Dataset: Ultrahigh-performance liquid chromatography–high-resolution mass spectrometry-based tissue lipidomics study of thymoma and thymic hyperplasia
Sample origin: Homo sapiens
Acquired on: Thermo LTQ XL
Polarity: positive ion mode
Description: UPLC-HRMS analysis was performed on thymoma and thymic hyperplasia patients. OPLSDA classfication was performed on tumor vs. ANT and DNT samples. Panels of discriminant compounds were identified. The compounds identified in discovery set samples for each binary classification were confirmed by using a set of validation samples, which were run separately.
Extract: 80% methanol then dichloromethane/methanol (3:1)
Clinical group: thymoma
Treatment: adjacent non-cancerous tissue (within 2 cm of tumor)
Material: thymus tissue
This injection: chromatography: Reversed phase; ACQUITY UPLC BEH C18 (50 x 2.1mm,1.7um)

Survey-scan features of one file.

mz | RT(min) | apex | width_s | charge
294.279 | 1.34 | 4.4e3 | 7 | -
683.539 | 1.34 | 4.4e3 | 4 | -
294.167 | 1.34 | 4.0e3 | 5 | -
738.583 | 1.34 | 4.0e3 | 4 | -
348.310 | 1.36 | 3.6e4 | 6 | 1
549.316 | 1.36 | 2.5e4 | 10 | 1
364.341 | 1.36 | 2.2e4 | 12 | -
211.169 | 1.36 | 1.7e4 | 11 | -
403.352 | 1.36 | 1.5e4 | 7 | 1
431.399 | 1.36 | 1.2e4 | 7 | -
461.303 | 1.36 | 1.0e4 | 8 | -
198.717 | 1.36 | 7.1e3 | 17 | -
920.683 | 1.36 | 6.9e3 | 5 | -
696.506 | 1.36 | 6.1e3 | 7 | -
769.468 | 1.36 | 5.4e3 | 5 | -
794.866 | 1.36 | 5.4e3 | 14 | -
210.157 | 1.36 | 5.3e3 | 12 | -
565.290 | 1.36 | 5.3e3 | 11 | -
357.354 | 1.36 | 4.5e3 | 7 | -
430.199 | 1.36 | 4.4e3 | 7 | -
374.301 | 1.36 | 4.3e3 | 10 | -
563.565 | 1.36 | 4.1e3 | 6 | -
912.654 | 1.36 | 4.0e3 | 6 | -
401.247 | 1.38 | 2.3e4 | 8 | 1
214.180 | 1.38 | 9.9e3 | 8 | -
426.311 | 1.38 | 7.5e3 | 6 | -
876.660 | 1.38 | 6.6e3 | 7 | 1
122.080 | 1.38 | 4.8e3 | 11 | -
683.521 | 1.38 | 4.4e3 | 7 | -
483.222 | 1.38 | 4.1e3 | 8 | -
527.335 | 1.39 | 6.0e4 | 13 | 1
714.602 | 1.39 | 1.9e4 | 5 | 1
616.173 | 1.39 | 7.0e3 | 13 | 1
488.370 | 1.41 | 1.1e4 | 5 | -
713.606 | 1.41 | 4.1e3 | 5 | -
457.397 | 1.41 | 4.1e3 | 4 | -
303.289 | 1.41 | 4.0e3 | 9 | -
412.413 | 1.41 | 3.6e3 | 5 | -
384.346 | 1.43 | 2.5e4 | 14 | -
320.315 | 1.43 | 2.2e4 | 6 | -
832.632 | 1.43 | 8.9e3 | 6 | 1
348.346 | 1.43 | 5.7e3 | 4 | -
475.408 | 1.43 | 4.0e3 | 5 | -
300.201 | 1.43 | 3.9e3 | 27 | -
428.327 | 1.43 | 3.9e3 | 6 | -
879.613 | 1.43 | 3.8e3 | 5 | 2
130.158 | 1.44 | 4.7e4 | 92 | -
273.253 | 1.44 | 1.0e4 | 21 | -
615.579 | 1.44 | 8.2e3 | 8 | 1
316.308 | 1.44 | 6.3e3 | 8 | -
835.583 | 1.44 | 4.5e3 | 8 | 2
277.216 | 1.44 | 4.2e3 | 5 | -
413.408 | 1.44 | 3.6e3 | 8 | -
548.393 | 1.46 | 4.6e3 | 8 | 3
430.406 | 1.46 | 4.4e3 | 9 | -
563.066 | 1.46 | 3.6e3 | 5 | 3
606.507 | 1.48 | 3.7e4 | 6 | 1
628.192 | 1.48 | 1.0e4 | 7 | 1
788.606 | 1.48 | 8.1e3 | 7 | 1
678.466 | 1.48 | 7.0e3 | 9 | -
813.569 | 1.48 | 6.3e3 | 7 | 2
534.050 | 1.48 | 4.0e3 | 5 | -
656.223 | 1.48 | 4.0e3 | 6 | -
379.367 | 1.49 | 5.7e4 | 10 | 1
426.465 | 1.49 | 1.1e4 | 7 | 1
470.324 | 1.49 | 4.0e3 | 6 | -
351.336 | 1.51 | 2.0e4 | 10 | 1
558.434 | 1.51 | 9.6e3 | 8 | 1
437.344 | 1.51 | 8.3e3 | 23 | -
744.581 | 1.51 | 8.2e3 | 6 | 1
667.611 | 1.51 | 4.7e3 | 6 | -
519.039 | 1.51 | 4.1e3 | 4 | 3
769.542 | 1.53 | 8.8e3 | 9 | 2
791.557 | 1.53 | 6.9e3 | 10 | 2
510.389 | 1.53 | 4.9e3 | 9 | -
124.039 | 1.53 | 4.3e3 | 25 | -
466.326 | 1.53 | 4.2e3 | 9 | -
118.122 | 1.53 | 3.5e3 | 18 | -
700.553 | 1.55 | 7.0e3 | 7 | 1
747.530 | 1.57 | 1.2e4 | 9 | 2
240.180 | 1.57 | 5.7e3 | 16 | -
836.598 | 1.57 | 4.5e3 | 10 | 1
632.522 | 1.59 | 1.2e4 | 8 | 1
477.346 | 1.59 | 8.0e3 | 7 | 1
512.334 | 1.59 | 4.7e3 | 9 | -
725.517 | 1.60 | 1.7e4 | 7 | 2
445.397 | 1.60 | 6.4e3 | 7 | -
196.832 | 1.60 | 6.3e3 | 5 | -
656.528 | 1.62 | 7.9e3 | 7 | 1
482.382 | 1.62 | 4.7e3 | 7 | -
324.216 | 1.64 | 2.8e4 | 16 | -
703.505 | 1.64 | 2.4e4 | 5 | 2
395.398 | 1.64 | 1.8e4 | 8 | 1
367.367 | 1.64 | 1.7e4 | 8 | 1
338.341 | 1.64 | 7.0e3 | 8 | -
123.055 | 1.66 | 5.6e4 | 12 | -
681.492 | 1.66 | 2.9e4 | 8 | 2
143.154 | 1.66 | 5.8e3 | 24 | -
568.538 | 1.66 | 3.8e3 | 10 | -
144.982 | 1.66 | 3.4e3 | 21 | -
464.371 | 1.66 | 3.3e3 | 11 | -
612.501 | 1.68 | 6.9e3 | 9 | 1
116.143 | 1.70 | 3.5e4 | 41 | -
150.112 | 1.70 | 5.8e3 | 22 | -
111.055 | 1.70 | 5.6e3 | 28 | -
560.392 | 1.70 | 4.3e3 | 7 | -
117.138 | 1.71 | 7.3e4 | 33 | -
659.479 | 1.71 | 4.2e4 | 7 | 2
221.060 | 1.71 | 1.0e4 | 22 | -
196.828 | 1.71 | 6.4e3 | 7 | -
205.074 | 1.71 | 4.8e3 | 29 | -
171.991 | 1.71 | 4.4e3 | 66 | -
544.454 | 1.71 | 4.0e3 | 22 | -
294.981 | 1.71 | 3.9e3 | 17 | -
459.414 | 1.73 | 5.4e4 | 7 | 1
103.130 | 1.73 | 1.9e4 | 28 | -
568.475 | 1.73 | 6.3e3 | 8 | 1
596.407 | 1.73 | 6.2e3 | 8 | -
597.411 | 1.73 | 4.3e3 | 4 | -
637.466 | 1.75 | 3.7e4 | 7 | 2
486.392 | 1.75 | 2.3e4 | 7 | 1
256.227 | 1.75 | 1.4e4 | 7 | -
470.361 | 1.75 | 1.2e4 | 7 | 1
478.408 | 1.75 | 3.5e3 | 7 | -
423.324 | 1.77 | 1.0e4 | 5 | -
169.088 | 1.77 | 8.1e3 | 7 | -
425.303 | 1.77 | 7.3e3 | 14 | 1
450.377 | 1.77 | 4.5e3 | 8 | -
458.361 | 1.77 | 3.8e3 | 8 | -
615.453 | 1.79 | 3.1e4 | 8 | 2
441.334 | 1.79 | 1.4e4 | 5 | 1
447.324 | 1.79 | 1.3e4 | 7 | 1
790.555 | 1.79 | 1.0e4 | 9 | 1
788.540 | 1.79 | 7.0e3 | 7 | 1
120.065 | 1.79 | 5.7e3 | 15 | -
387.267 | 1.79 | 5.2e3 | 8 | -
463.316 | 1.79 | 3.9e3 | 8 | -
409.413 | 1.79 | 3.5e3 | 8 | -
167.012 | 1.80 | 7.6e4 | 57 | -
186.043 | 1.80 | 6.7e4 | 91 | -
567.581 | 1.80 | 4.0e4 | 5 | 1
125.986 | 1.80 | 2.6e4 | 88 | -
122.096 | 1.80 | 1.4e4 | 102 | -
540.423 | 1.80 | 4.6e3 | 13 | -
104.070 | 1.82 | 4.5e4 | 113 | -
488.392 | 1.82 | 7.6e3 | 12 | 1
524.449 | 1.82 | 7.4e3 | 7 | -
301.321 | 1.82 | 6.2e3 | 8 | -
512.392 | 1.82 | 3.5e3 | 9 | -
593.440 | 1.84 | 2.9e4 | 8 | 2
355.367 | 1.84 | 1.1e4 | 10 | -
332.291 | 1.84 | 8.9e3 | 5 | -
394.261 | 1.84 | 4.7e3 | 6 | -
1168.845 | 1.84 | 4.2e3 | 8 | 1
327.336 | 1.86 | 2.2e4 | 6 | 1
550.443 | 1.86 | 7.2e3 | 8 | 1
196.828 | 1.86 | 5.8e3 | 9 | -
473.339 | 1.86 | 3.8e3 | 4 | -
556.169 | 1.88 | 6.0e3 | 8 | 1
1124.822 | 1.90 | 6.2e3 | 10 | 1
413.264 | 1.90 | 4.7e3 | 20 | -
480.423 | 1.90 | 4.2e3 | 8 | -
571.427 | 1.91 | 3.1e4 | 8 | 2
196.832 | 1.91 | 6.9e3 | 26 | -
457.428 | 1.91 | 4.9e3 | 7 | -
114.111 | 1.91 | 4.3e3 | 7 | -
392.286 | 1.93 | 1.8e4 | 20 | 1
459.413 | 1.95 | 3.3e4 | 7 | 1
549.414 | 1.95 | 3.1e4 | 7 | 2
456.411 | 1.95 | 8.7e3 | 7 | -
256.227 | 1.95 | 8.1e3 | 9 | -
456.471 | 1.95 | 8.0e3 | 9 | -
381.383 | 1.97 | 7.4e4 | 6 | 1
272.222 | 1.97 | 1.8e4 | 7 | 1
1080.794 | 1.97 | 5.7e3 | 9 | 1
353.352 | 2.00 | 6.1e4 | 6 | 1
645.627 | 2.00 | 6.1e4 | 7 | 1
436.398 | 2.00 | 4.6e3 | 11 | -
527.401 | 2.02 | 1.8e4 | 9 | 2
1036.769 | 2.02 | 1.2e4 | 7 | 1
236.167 | 2.02 | 4.3e3 | 12 | -
152.070 | 2.02 | 4.2e3 | 8 | -
764.594 | 2.02 | 3.5e3 | 4 | -
429.278 | 2.04 | 3.8e4 | 10 | 1
358.307 | 2.04 | 1.5e4 | 5 | 1
184.985 | 2.04 | 6.7e3 | 82 | -
511.253 | 2.04 | 5.3e3 | 11 | -
809.567 | 2.04 | 4.9e3 | 8 | 1
497.264 | 2.04 | 3.9e3 | 14 | -
105.042 | 2.04 | 3.4e3 | 5 | -
716.613 | 2.04 | 3.3e3 | 5 | -
381.296 | 2.06 | 2.4e4 | 5 | 1
763.561 | 2.06 | 2.3e4 | 5 | 1
476.373 | 2.06 | 6.7e3 | 9 | -
739.603 | 2.06 | 6.3e3 | 5 | -
475.282 | 2.06 | 5.6e3 | 6 | -
760.644 | 2.06 | 4.4e3 | 6 | -
341.304 | 2.06 | 3.9e3 | 4 | -
741.580 | 2.07 | 6.0e4 | 5 | 1
376.341 | 2.07 | 3.4e4 | 8 | 1
443.266 | 2.07 | 3.3e4 | 9 | 1
489.334 | 2.07 | 1.9e4 | 10 | 1
746.592 | 2.07 | 1.5e4 | 5 | -
992.742 | 2.07 | 1.4e4 | 8 | 1
741.636 | 2.07 | 1.4e4 | 8 | -
801.573 | 2.07 | 1.2e4 | 5 | 1
458.230 | 2.07 | 6.9e3 | 11 | -
481.328 | 2.07 | 6.7e3 | 8 | -
770.532 | 2.07 | 6.7e3 | 8 | 1
563.256 | 2.07 | 3.7e3 | 11 | -
869.559 | 2.07 | 3.4e3 | 8 | -
430.367 | 2.07 | 3.3e3 | 10 | -
505.388 | 2.09 | 1.7e4 | 10 | 2
690.468 | 2.09 | 4.6e3 | 8 | -
473.303 | 2.09 | 4.6e3 | 11 | 1
145.169 | 2.11 | 5.8e4 | 10 | -
368.424 | 2.11 | 4.3e4 | 9 | 1
769.668 | 2.11 | 2.4e4 | 10 | -
788.675 | 2.11 | 7.7e3 | 5 | -
130.049 | 2.11 | 3.7e3 | 16 | -
216.195 | 2.13 | 2.3e4 | 7 | 1
504.404 | 2.13 | 2.1e4 | 7 | 1
214.180 | 2.13 | 7.3e3 | 7 | -
392.372 | 2.13 | 3.4e3 | 8 | -
483.374 | 2.15 | 1.5e4 | 7 | 2
948.716 | 2.15 | 1.3e4 | 9 | 1
437.303 | 2.15 | 6.8e3 | 8 | -
158.081 | 2.15 | 4.9e3 | 16 | -
397.236 | 2.15 | 4.5e3 | 8 | -
503.407 | 2.15 | 4.2e3 | 10 | -
143.081 | 2.16 | 4.2e3 | 22 | -
194.060 | 2.16 | 3.6e3 | 6 | -
261.065 | 2.16 | 3.6e3 | 13 | -
172.133 | 2.18 | 1.1e4 | 59 | -
832.236 | 2.18 | 4.2e3 | 85 | -
506.417 | 2.20 | 4.8e3 | 12 | -
134.986 | 2.20 | 4.0e3 | 28 | -
518.171 | 2.20 | 3.9e3 | 8 | -
904.690 | 2.24 | 1.5e4 | 9 | 1
138.054 | 2.24 | 1.5e4 | 94 | -
461.361 | 2.24 | 4.6e3 | 9 | 2
238.094 | 2.24 | 4.5e3 | 29 | -
158.117 | 2.26 | 5.8e3 | 55 | -
414.356 | 2.26 | 3.7e3 | 7 | -
123.055 | 2.28 | 5.6e4 | 31 | 1
195.122 | 2.28 | 2.2e4 | 91 | -
860.664 | 2.29 | 1.7e4 | 8 | 1
150.112 | 2.29 | 8.1e3 | 41 | -
250.955 | 2.35 | 1.3e4 | 49 | -
240.180 | 2.35 | 6.6e3 | 47 | -
538.142 | 2.35 | 4.7e3 | 16 | 1
816.638 | 2.37 | 1.7e4 | 8 | 1
528.496 | 2.37 | 1.5e4 | 10 | -
143.154 | 2.39 | 8.4e3 | 27 | -
470.454 | 2.39 | 7.7e3 | 14 | 1
196.834 | 2.39 | 6.7e3 | 30 | -
382.285 | 2.41 | 4.0e4 | 8 | 1
103.122 | 2.41 | 3.9e4 | 91 | -
116.143 | 2.41 | 3.7e4 | 43 | -
116.106 | 2.41 | 9.6e3 | 59 | -
123.091 | 2.41 | 7.0e3 | 63 | -
534.368 | 2.41 | 5.4e3 | 8 | 1
634.537 | 2.41 | 5.0e3 | 8 | 1
427.342 | 2.41 | 4.1e3 | 7 | -
237.091 | 2.43 | 7.7e4 | 95 | -
137.045 | 2.43 | 4.9e4 | 99 | -
144.101 | 2.43 | 2.4e4 | 90 | -
504.357 | 2.43 | 1.3e4 | 7 | 1
125.070 | 2.43 | 7.7e3 | 48 | -
196.154 | 2.43 | 6.1e3 | 44 | -
196.836 | 2.43 | 5.2e3 | 9 | -
660.423 | 2.44 | 3.0e4 | 10 | 1
113.107 | 2.44 | 2.4e4 | 89 | -
112.075 | 2.44 | 5.8e3 | 41 | -
476.326 | 2.44 | 3.5e3 | 9 | -
632.392 | 2.46 | 3.3e4 | 10 | 1
772.611 | 2.46 | 1.5e4 | 9 | 1
212.149 | 2.48 | 9.9e3 | 94 | -
294.981 | 2.50 | 4.2e3 | 44 | -
123.055 | 2.52 | 5.5e4 | 19 | -
201.008 | 2.52 | 1.2e4 | 53 | -
702.210 | 2.52 | 6.7e3 | 7 | 1
324.216 | 2.54 | 3.3e4 | 45 | -
532.186 | 2.54 | 3.8e3 | 9 | -
728.585 | 2.56 | 1.6e4 | 10 | 1
430.406 | 2.58 | 5.5e3 | 32 | -
267.982 | 2.58 | 3.4e3 | 61 | -
410.372 | 2.60 | 5.8e3 | 8 | -
146.117 | 2.60 | 4.2e3 | 28 | -
130.086 | 2.61 | 3.2e4 | 94 | -
125.107 | 2.61 | 2.8e4 | 90 | -
196.829 | 2.61 | 5.5e3 | 7 | -
130.122 | 2.61 | 4.2e3 | 49 | -
100.111 | 2.63 | 2.6e4 | 92 | -
110.059 | 2.63 | 2.2e4 | 93 | -
109.075 | 2.63 | 9.2e3 | 87 | -
139.049 | 2.63 | 5.1e3 | 38 | -
544.454 | 2.63 | 5.0e3 | 50 | -
151.096 | 2.65 | 1.2e4 | 94 | -
194.117 | 2.65 | 7.7e3 | 47 | -
220.039 | 2.65 | 3.4e3 | 55 | -
311.013 | 2.67 | 1.9e4 | 50 | -
684.560 | 2.67 | 1.8e4 | 8 | 1
464.371 | 2.67 | 3.5e3 | 18 | -
177.033 | 2.69 | 6.8e4 | 94 | 1
167.012 | 2.69 | 5.7e4 | 8 | -
141.113 | 2.69 | 2.1e4 | 47 | -
221.060 | 2.69 | 1.1e4 | 45 | -
420.358 | 2.69 | 6.1e3 | 9 | 1
149.128 | 2.69 | 3.6e3 | 37 | -
123.055 | 2.73 | 5.6e4 | 9 | -
527.418 | 2.73 | 4.5e3 | 9 | -
325.219 | 2.75 | 3.9e3 | 44 | -
240.268 | 2.76 | 1.0e4 | 9 | -
241.252 | 2.76 | 3.9e3 | 9 | -
117.138 | 2.78 | 7.4e4 | 7 | -
640.533 | 2.78 | 1.9e4 | 8 | 1
445.366 | 2.78 | 1.9e4 | 11 | 1
479.492 | 2.78 | 1.4e4 | 9 | 1
136.061 | 2.78 | 1.2e4 | 84 | -
516.423 | 2.78 | 1.2e4 | 14 | -
113.070 | 2.78 | 1.0e4 | 49 | -
283.299 | 2.78 | 5.2e3 | 6 | -
685.549 | 2.78 | 4.3e3 | 7 | 1
123.055 | 2.80 | 5.4e4 | 7 | -
429.404 | 2.80 | 3.7e4 | 30 | -
182.985 | 2.80 | 1.8e4 | 60 | -
168.123 | 2.80 | 1.4e4 | 90 | -
205.085 | 2.80 | 5.5e3 | 108 | -
115.122 | 2.82 | 2.8e4 | 49 | -
410.361 | 2.84 | 9.9e3 | 7 | 1
382.286 | 2.86 | 3.7e4 | 7 | 1
774.561 | 2.86 | 1.8e4 | 11 | 1
596.507 | 2.86 | 1.4e4 | 8 | 1
381.278 | 2.86 | 1.2e4 | 9 | -
117.138 | 2.88 | 5.8e4 | 8 | -
179.106 | 2.90 | 5.8e3 | 11 | -
488.392 | 2.90 | 4.5e3 | 21 | 1
104.070 | 2.91 | 4.1e4 | 13 | -
794.886 | 2.93 | 3.4e3 | 6 | -
338.358 | 2.95 | 1.4e4 | 12 | -
338.328 | 2.96 | 2.9e4 | 6 | 1
676.645 | 2.96 | 2.1e4 | 5 | 1
1029.907 | 2.96 | 1.7e4 | 8 | 1
675.604 | 2.96 | 1.6e4 | 9 | 1
273.493 | 2.96 | 9.0e3 | 9 | -
338.316 | 2.96 | 8.3e3 | 9 | -
772.545 | 2.96 | 6.9e3 | 13 | -
312.326 | 2.96 | 6.3e3 | 12 | -
484.444 | 2.96 | 4.8e3 | 6 | -
1031.981 | 2.96 | 4.3e3 | 5 | 2
376.296 | 2.98 | 1.2e4 | 8 | 1
339.354 | 2.98 | 1.2e4 | 8 | -
1034.988 | 2.98 | 1.0e4 | 9 | -
198.722 | 2.98 | 9.8e3 | 8 | -
339.352 | 2.98 | 8.8e3 | 11 | -
676.763 | 2.98 | 8.3e3 | 9 | -
466.306 | 2.98 | 8.0e3 | 12 | -
1086.931 | 2.98 | 7.3e3 | 8 | 1
794.869 | 2.98 | 7.3e3 | 15 | -
676.597 | 2.98 | 6.3e3 | 9 | -
486.371 | 2.98 | 3.4e3 | 14 | -
735.653 | 3.00 | 6.1e4 | 9 | 1
649.659 | 3.00 | 3.7e4 | 10 | 1
777.698 | 3.00 | 3.2e4 | 9 | 1
196.831 | 3.00 | 1.6e4 | 12 | -
168.921 | 3.00 | 1.4e4 | 11 | -
791.641 | 3.00 | 1.3e4 | 8 | 1
676.621 | 3.00 | 1.1e4 | 9 | -
763.646 | 3.00 | 1.0e4 | 10 | 1
198.718 | 3.00 | 9.6e3 | 10 | -
438.265 | 3.00 | 7.6e3 | 9 | -
169.171 | 3.00 | 7.4e3 | 10 | -
588.288 | 3.00 | 6.3e3 | 13 | -
676.815 | 3.00 | 6.1e3 | 6 | -
429.282 | 3.00 | 5.8e3 | 14 | -
618.164 | 3.00 | 5.6e3 | 14 | -
152.070 | 3.00 | 5.5e3 | 9 | -
423.296 | 3.00 | 5.5e3 | 12 | -
172.096 | 3.00 | 5.1e3 | 20 | -
169.046 | 3.00 | 4.2e3 | 8 | -
765.568 | 3.00 | 4.0e3 | 9 | -
315.391 | 3.00 | 3.9e3 | 12 | -
828.619 | 3.00 | 3.8e3 | 10 | -
1080.983 | 3.00 | 3.6e3 | 7 | -
105.042 | 3.01 | 3.2e4 | 8 | -
497.314 | 3.01 | 9.7e3 | 15 | 1
834.646 | 3.01 | 8.9e3 | 8 | 1
675.398 | 3.01 | 5.4e3 | 8 | 2
675.460 | 3.01 | 4.5e3 | 10 | 3
675.447 | 3.01 | 4.5e3 | 6 | 2
522.295 | 3.01 | 4.3e3 | 12 | -
676.446 | 3.01 | 4.0e3 | 7 | -
116.030 | 3.01 | 3.8e3 | 9 | -
198.710 | 3.01 | 3.5e3 | 9 | -
338.334 | 3.03 | 4.8e4 | 4 | 1
675.715 | 3.03 | 2.9e4 | 3 | -
338.354 | 3.03 | 1.6e4 | 4 | -
759.624 | 3.03 | 1.6e4 | 9 | 1
196.834 | 3.03 | 1.5e4 | 4 | -
